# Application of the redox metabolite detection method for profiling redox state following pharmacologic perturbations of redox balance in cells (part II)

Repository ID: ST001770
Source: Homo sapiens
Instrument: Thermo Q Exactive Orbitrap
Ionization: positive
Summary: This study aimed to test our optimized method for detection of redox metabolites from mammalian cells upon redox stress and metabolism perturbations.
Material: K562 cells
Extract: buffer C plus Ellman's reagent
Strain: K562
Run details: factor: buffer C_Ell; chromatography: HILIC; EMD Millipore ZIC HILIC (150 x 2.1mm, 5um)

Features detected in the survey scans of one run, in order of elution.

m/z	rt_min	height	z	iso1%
709.790	15.42	1.1e5	-	-
167.107	15.42	4.7e4	-	-
169.133	15.46	7.2e4	-	-
149.060	15.50	4.7e4	-	-
430.000	15.57	1.8e5	-	-
177.958	15.57	7.1e4	-	-
171.100	15.57	4.5e4	-	-
714.724	15.64	6.0e4	-	-
434.334	15.64	5.1e4	-	-
332.999	15.68	5.8e4	-	-
684.201	15.68	4.5e4	-	-
139.018	15.72	7.1e4	-	-
144.138	15.72	4.8e4	-	-
151.096	15.75	9.4e4	-	-
127.039	15.75	4.9e4	-	-
621.568	15.83	6.9e4	-	-
367.005	15.83	6.4e4	-	-
358.233	15.83	5.4e4	-	-
152.128	15.86	6.0e4	-	-
203.006	15.97	8.1e4	-	-
193.143	16.01	4.9e4	-	-
132.065	16.01	4.3e4	-	-
238.898	16.05	5.2e4	-	-
291.639	16.05	4.9e4	-	-
367.182	16.12	1.1e5	-	-
621.318	16.12	8.7e4	-	-
125.071	16.12	8.6e4	-	-
139.018	16.12	8.3e4	-	-
164.067	16.19	5.4e4	-	-
151.112	16.23	8.0e4	-	-
399.346	16.23	4.5e4	-	-
714.642	16.30	7.1e4	-	-
158.096	16.37	9.6e4	-	-
139.018	16.37	7.6e4	-	-
621.567	16.37	5.9e4	-	-
221.017	16.41	5.6e4	-	-
352.259	16.45	4.8e4	-	-
270.148	16.48	6.4e4	-	-
376.891	16.48	6.1e4	-	-
139.018	16.59	5.5e4	-	-
274.944	16.67	6.8e4	-	-
96.957	16.67	5.4e4	-	-
710.076	16.74	1.6e5	-	-
213.159	16.74	5.2e4	-	-
448.363	16.74	5.1e4	-	-
212.084	16.74	4.5e4	-	-
434.334	16.74	4.5e4	-	-
274.994	16.74	4.3e4	-	-
149.117	16.81	5.5e4	-	-
141.139	16.81	4.9e4	-	-
828.087	16.81	4.9e4	-	-
139.018	16.85	6.6e4	-	-
828.255	16.88	6.6e4	-	-
277.967	16.88	4.7e4	-	-
139.112	16.96	5.4e4	-	-
177.091	16.96	4.8e4	-	-
621.317	17.03	8.3e4	-	-
199.990	17.07	6.0e4	-	-
621.443	17.14	7.1e4	-	-
179.990	17.32	7.5e4	-	-
709.934	17.36	1.3e5	-	-
139.018	17.40	6.4e4	-	-
710.220	17.40	6.3e4	-	-
291.639	17.40	4.6e4	-	-
709.790	17.43	9.1e4	-	-
233.967	17.47	6.4e4	-	-
128.953	17.51	4.4e5	-	-
198.001	17.51	1.4e5	-	-
174.001	17.51	6.3e4	-	-
219.971	17.54	5.9e4	-	-
197.017	17.58	1.2e5	-	-
374.903	17.58	5.6e4	-	-
169.122	17.58	5.5e4	-	-
467.694	17.58	4.8e4	-	-
212.106	17.58	4.5e4	-	-
256.983	17.58	4.4e4	-	-
458.689	17.61	1.2e5	-	-
297.959	17.61	7.7e4	-	-
185.165	17.61	5.3e4	-	-
198.124	17.61	5.2e4	-	-
123.117	17.61	4.9e4	-	-
219.983	17.65	1.1e5	-	-
273.960	17.65	8.1e4	-	-
621.567	17.65	7.9e4	-	-
212.084	17.65	5.1e4	-	-
155.990	17.65	5.0e4	-	-
139.123	17.69	3.2e5	1	9
146.165	17.69	1.8e5	-	-
459.190	17.69	6.2e4	-	-
196.967	17.69	5.8e4	-	-
367.295	17.69	5.3e4	-	-
128.107	17.69	5.0e4	-	-
119.039	17.72	7.5e4	-	-
143.107	17.76	6.2e4	-	-
298.914	17.76	4.8e4	-	-
120.023	17.80	1.0e5	-	-
180.003	17.83	5.7e4	-	-
338.894	17.83	4.4e4	-	-
119.085	17.87	1.2e5	-	-
215.973	17.87	5.9e4	-	-
